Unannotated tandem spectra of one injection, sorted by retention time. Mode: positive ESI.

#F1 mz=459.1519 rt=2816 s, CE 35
441.3223 999
211.0836 831
319.2003 819
277.2666 722
235.1051 681
440.7026 619
423.1413 598
253.1720 584
450.4486 412
413.2846 228
394.4168 221
261.1944 165
405.0886 159
444.3035 158
265.1221 152
381.1800 140
237.1268 126
361.2662 121

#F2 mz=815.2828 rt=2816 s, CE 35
797.4164 999
365.2614 279
548.0997 198
617.2236 174
539.4839 153
779.3348 140
753.2376 117
685.7958 109
738.0328 102
473.0494 102
623.0631 95
805.5594 94
307.2106 94
458.2161 94
604.9780 94
444.2829 87
590.8936 82
649.1450 80

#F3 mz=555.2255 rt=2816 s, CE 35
537.2248 999
519.2228 321
473.1800 249
501.3260 234
491.3421 158
483.2957 126
455.2825 118
351.1805 90
393.2747 82
421.1245 73
495.2292 70
427.3705 57
437.3297 56
409.2117 50
399.2667 50
381.3395 50
305.2240 49
445.3078 49

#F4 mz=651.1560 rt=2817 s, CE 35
271.1303 999
433.0684 266
489.2232 31
519.2045 20

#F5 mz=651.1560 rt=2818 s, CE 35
271.1077 999
433.1240 322
489.1343 44
519.1596 26

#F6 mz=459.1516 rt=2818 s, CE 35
441.3912 999
253.0779 839
413.2495 543
440.4736 450
319.2286 447
235.1670 439
277.2831 396
267.1736 319
395.2861 258
356.7418 233
223.1533 217
421.8528 207
399.0845 198
288.7899 180
282.0701 172
450.1537 170
405.1926 161
434.7242 149

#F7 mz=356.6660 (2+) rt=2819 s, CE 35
583.3700 999
348.2503 806
319.2978 422
129.9127 306
316.2111 245
584.3994 105
405.3765 95
338.1880 65
325.2095 57
292.1962 48
637.3204 42
274.4756 27
480.2807 27
439.3981 19
278.6401 19
264.8839 18
339.0703 13
283.3299 13

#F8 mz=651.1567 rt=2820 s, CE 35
271.0773 999
433.0956 256
489.1242 33
519.1566 32

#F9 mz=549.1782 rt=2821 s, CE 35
531.1495 999
513.2253 313
501.2855 172
503.3469 156
459.2450 149
433.2606 138
505.2355 101
343.2308 94
487.2591 93
499.2270 84
517.0739 67
387.2387 67
477.2787 56
317.2385 53
425.3171 50
355.2910 31
485.2786 30
395.3047 27

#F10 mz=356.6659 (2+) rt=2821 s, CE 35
583.3486 999
348.2185 801
319.1872 368
130.0152 303
316.1929 278
405.3320 109
584.4589 68
292.1077 58
325.1744 46
274.7241 37
338.2224 36
637.2453 35
348.8360 31
264.6926 27
480.3895 23
319.9359 22
278.6325 22
565.4866 20

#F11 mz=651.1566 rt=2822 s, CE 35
271.1078 999
433.1307 287
519.1142 65
489.2225 39
565.0984 12

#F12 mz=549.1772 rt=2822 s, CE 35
531.1949 999
513.2575 320
501.2158 184
503.2603 174
459.2269 173
433.3255 151
343.1640 108
505.2674 107
499.2530 92
487.3271 80
517.1688 65
387.2429 59
477.2375 57
317.1724 53
425.2015 52
519.2609 33
395.2625 33
355.1548 30

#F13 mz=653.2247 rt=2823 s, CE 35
271.1131 999
272.0967 815
273.0609 417
435.2248 247
434.1078 228
433.0896 114
521.2349 83
520.1805 77
491.2316 48
490.3890 37
635.2917 23
489.3970 21
519.1960 19
567.2835 11

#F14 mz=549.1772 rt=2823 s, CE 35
531.1660 999
513.2689 293
501.2484 170
503.2601 160
459.2513 151
433.2429 143
532.2650 119
343.2164 98
505.2780 88
499.2219 78
477.1517 71
487.2499 67
425.2849 52
317.2150 46
517.0803 45
387.2097 40
504.3868 38
395.2462 33

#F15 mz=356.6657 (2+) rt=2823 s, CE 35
583.3758 999
348.2869 797
319.2369 391
130.0444 340
316.2443 308
584.4754 157
405.3313 102
338.2625 83
319.8372 59
325.2163 54
292.1995 46
274.6017 44
637.3633 33
480.4204 31
278.6880 29
339.5327 24
264.7505 23
310.2967 20

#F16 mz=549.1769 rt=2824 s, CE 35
531.1779 999
513.2321 349
501.2423 195
433.2374 166
503.3516 165
459.3130 162
343.2687 115
505.2313 112
487.2647 87
499.2276 81
317.1422 58
425.2910 57
387.1550 56
517.1481 56
477.2673 53
485.2285 39
355.2031 34
187.1223 32

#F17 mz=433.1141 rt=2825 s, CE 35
271.0891 999

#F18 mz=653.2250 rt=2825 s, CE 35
271.0776 999
272.0718 925
273.1257 511
435.1400 250
434.1674 212
433.1188 153
521.2025 105
520.1790 62
491.1929 49
490.0920 30
567.2477 30
635.3961 24
519.1420 24
325.3157 18
591.2863 12
489.1712 11
477.2328 11

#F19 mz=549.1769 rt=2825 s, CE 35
531.1990 999
513.2338 288
503.2846 190
501.2611 170
459.2466 162
433.2339 147
505.2910 105
343.2211 87
487.3217 76
532.1634 72
499.2533 61
477.1982 57
425.3097 52
517.2391 48
317.2258 48
387.1186 41
395.1962 33
427.1778 32

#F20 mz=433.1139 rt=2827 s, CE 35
271.0705 999

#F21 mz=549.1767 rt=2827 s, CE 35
531.1867 999
513.2386 287
501.2210 189
503.2722 179
433.3529 153
459.2652 148
505.2704 100
343.1451 84
487.2972 74
499.2985 64
477.2096 56
425.2766 52
317.2292 49
532.2872 49
517.1104 45
519.2603 33
387.1485 32
395.3031 27

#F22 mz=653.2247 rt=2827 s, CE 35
271.0768 999
272.0562 744
273.1328 442
435.1505 231
434.0972 201
433.1555 137
520.1659 74
521.1583 64
490.1942 36
491.2426 36
518.9936 19
489.3278 18
634.4702 17
566.0282 16
635.3230 16
567.2149 13

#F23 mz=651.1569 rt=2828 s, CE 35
271.0870 999
272.1130 792
273.0970 437
435.2766 208
434.1491 168
521.1885 105
433.1274 101
520.1773 70
519.2336 29
491.3059 20
325.3488 19
634.7842 19
609.3248 15
635.7358 14
567.2407 12
489.0585 12
566.5618 12
490.1595 10

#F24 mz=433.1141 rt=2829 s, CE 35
271.0561 999

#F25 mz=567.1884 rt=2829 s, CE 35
531.1846 999
549.2181 936
272.1079 457
271.0833 396
434.1302 290
503.2675 168
517.2762 155
513.2258 144
187.0168 143
521.2299 123
487.2999 112
433.2456 111
505.2504 98
273.0735 78
499.2257 77
435.2063 61
485.2501 58
519.2709 40

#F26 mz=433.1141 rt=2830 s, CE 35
271.0601 999
272.0870 20

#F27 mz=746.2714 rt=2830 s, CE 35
728.1612 999
727.3259 455
701.2356 414
549.0602 400
387.3163 266
705.0187 198
497.2709 186
529.1606 100
711.6506 99
683.2020 98
649.8195 86
566.9750 82
516.2284 80
655.2402 74
455.1095 73
586.8818 73
728.9747 70
671.7413 70

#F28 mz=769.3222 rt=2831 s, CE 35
751.1851 999
733.2337 245
721.2280 63
249.2630 30
606.2414 23
703.1594 21
724.5972 11
638.2112 10

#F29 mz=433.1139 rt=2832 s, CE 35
271.0996 999
272.0919 21

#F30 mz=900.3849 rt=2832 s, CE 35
330.1616 999
716.3489 945
785.3834 434
813.4255 304
580.4043 300
882.3878 272
606.4047 186
275.1025 160
261.0622 159
758.3839 157
535.2784 155
390.2704 154
465.3196 119
604.3662 116
507.2469 111
883.4903 106
312.2405 97
491.3848 95

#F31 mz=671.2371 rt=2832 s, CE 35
653.2284 999
356.7546 595
652.3068 588
641.4654 239
659.1979 204
329.1514 197
509.2292 168
616.7430 166
359.1732 164
358.0755 151
400.1477 139
401.2493 129
277.2408 128
605.2047 117
625.2518 111
494.8654 105
584.2396 101
542.4109 99

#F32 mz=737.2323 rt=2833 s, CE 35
271.0873 999
433.1895 537
575.2022 109
719.3478 16
313.1763 15
557.1632 14

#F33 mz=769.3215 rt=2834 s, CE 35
751.1632 999
733.2640 236
721.3470 68
249.1095 24
703.2880 23

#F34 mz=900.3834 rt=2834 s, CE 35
330.2327 999
716.2551 729
785.4109 364
813.4240 249
882.4255 246
580.3192 225
606.2871 174
758.4925 161
261.0497 161
604.2531 136
390.1394 132
535.2797 129
465.3928 119
275.2209 115
312.2496 100
507.2593 95
286.2690 77
883.5057 75

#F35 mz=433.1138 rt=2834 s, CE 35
271.0895 999
272.0798 27

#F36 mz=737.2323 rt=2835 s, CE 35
271.1013 999
433.1338 638
575.2438 110
719.3782 11
557.3075 10

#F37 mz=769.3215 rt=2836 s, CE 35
751.2632 999
733.3795 233
750.6121 108
721.2750 101
732.7256 40
249.1665 23
739.1682 19
703.3863 16

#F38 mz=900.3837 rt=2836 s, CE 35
330.2252 999
716.2511 701
785.3677 435
813.4160 290
580.4200 260
882.3841 253
606.3588 189
261.1623 177
390.2697 167
535.3137 141
604.3574 134
758.4825 134
275.2187 116
312.2501 106
507.2649 101
719.3427 97
465.2823 91
491.3721 86

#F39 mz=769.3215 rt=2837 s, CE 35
751.1271 999
733.2781 198
752.2907 93
721.2307 57
249.1595 16
739.2363 16

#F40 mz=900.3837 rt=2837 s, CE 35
330.2127 999
716.2653 711
785.3320 358
580.3121 224
813.3898 208
882.4299 193
717.2987 167
883.4052 163
261.1002 159
331.2667 148
606.3117 145
535.2197 138
786.3648 131
390.2412 130
758.4227 128
275.1335 127
604.3281 120
465.3137 107

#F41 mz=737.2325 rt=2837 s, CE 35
271.0672 999
433.0847 609
575.2005 113
719.2955 16
557.1948 11

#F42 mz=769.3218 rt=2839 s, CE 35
751.1540 999
733.2904 167
752.2728 107
721.3756 32
703.4526 13
739.1631 12
249.1788 12

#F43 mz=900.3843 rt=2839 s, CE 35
330.1966 999
716.2927 668
785.3546 346
813.3470 218
580.2776 202
717.4037 180
882.4683 163
883.3731 154
390.1997 151
606.3658 142
261.1707 138
604.1871 122
758.3622 109
275.2037 107
535.2690 107
331.2003 101
465.3520 86
507.2255 86

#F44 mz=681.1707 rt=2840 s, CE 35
301.1026 999
463.1041 274
286.1316 96
523.2933 51
519.2396 34
644.2881 31
648.4431 31
258.0742 25
522.4317 22
662.3331 19
524.3072 12
663.2214 11
533.3256 11
271.2209 10

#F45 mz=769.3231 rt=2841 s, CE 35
751.1412 999
733.3448 149
752.3509 125
721.3098 41
739.1989 24
249.1054 12

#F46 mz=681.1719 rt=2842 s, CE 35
301.1129 999
463.0799 282
286.0965 94
523.3627 50
519.1932 29
648.2940 25
644.2970 24
258.1740 22
662.2145 19
522.2846 16
271.1246 12
595.0827 10
663.2780 10

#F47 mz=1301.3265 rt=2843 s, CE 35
1282.0442 999

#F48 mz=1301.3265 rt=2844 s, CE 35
651.1062 999
519.1279 481
1253.4396 115
1028.5388 80
1282.7667 63

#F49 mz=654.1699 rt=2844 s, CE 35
522.1060 999
521.1624 825
271.0514 580
272.0869 571
520.1030 445
273.1652 347
274.1881 222
405.1942 147
406.2049 141
519.1334 122
403.2941 77
404.2653 59
368.2036 27
369.2239 19
385.2643 19
636.5255 17
385.9929 17
616.5995 16

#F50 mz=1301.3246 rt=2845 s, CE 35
1124.0043 999

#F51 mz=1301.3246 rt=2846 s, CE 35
651.2169 999
519.0559 285
1270.9905 120

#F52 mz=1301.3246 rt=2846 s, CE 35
1145.5691 999
1286.7422 428
1267.8783 392
934.5137 339
801.4667 335

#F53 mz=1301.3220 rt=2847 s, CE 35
651.2134 999
519.2095 323
518.4753 65
782.8456 64
773.7179 58
1241.8984 42

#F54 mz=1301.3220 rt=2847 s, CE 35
651.4919 999
783.1369 819
1170.4723 644
652.2358 543
991.4269 245

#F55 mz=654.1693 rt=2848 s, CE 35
522.1647 999
272.1338 567
521.1592 366
271.0897 346
520.1512 262
273.1270 244
274.1725 155
405.1482 101
519.2966 65
406.2188 51
404.0654 42
568.3578 19
436.1606 18
478.3677 17
314.2040 15
636.1525 13

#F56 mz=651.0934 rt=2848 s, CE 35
519.0933 999
271.1309 805
403.2646 79
313.1607 14
433.1804 12
565.1149 12

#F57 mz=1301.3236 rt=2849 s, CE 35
651.2092 999
652.2753 866
1267.3629 306
1173.3868 244
520.3718 202

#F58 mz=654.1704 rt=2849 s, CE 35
522.2012 999
272.0776 571
271.0714 510
273.0523 407
521.1292 379
520.2022 316
274.1725 271
519.4107 72
404.2611 41
568.0975 37
406.2489 36
405.1579 26
435.2340 23
436.2631 15
356.4380 15
636.2955 14
566.9551 11

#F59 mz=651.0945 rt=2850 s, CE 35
519.1369 999
271.1326 949
403.3052 77
565.2000 25
433.1564 24
313.2685 13
475.3035 13

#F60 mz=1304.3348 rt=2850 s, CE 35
1261.0105 999

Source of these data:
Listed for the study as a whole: Petroselinum crispum, blank sample
MS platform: LTQ-FT (Thermo Fisher Scientific)
Sample: organism: Petroselinum crispum; cultivar: Paramount; tissue: root
Data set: LC-MS analysis of parsley
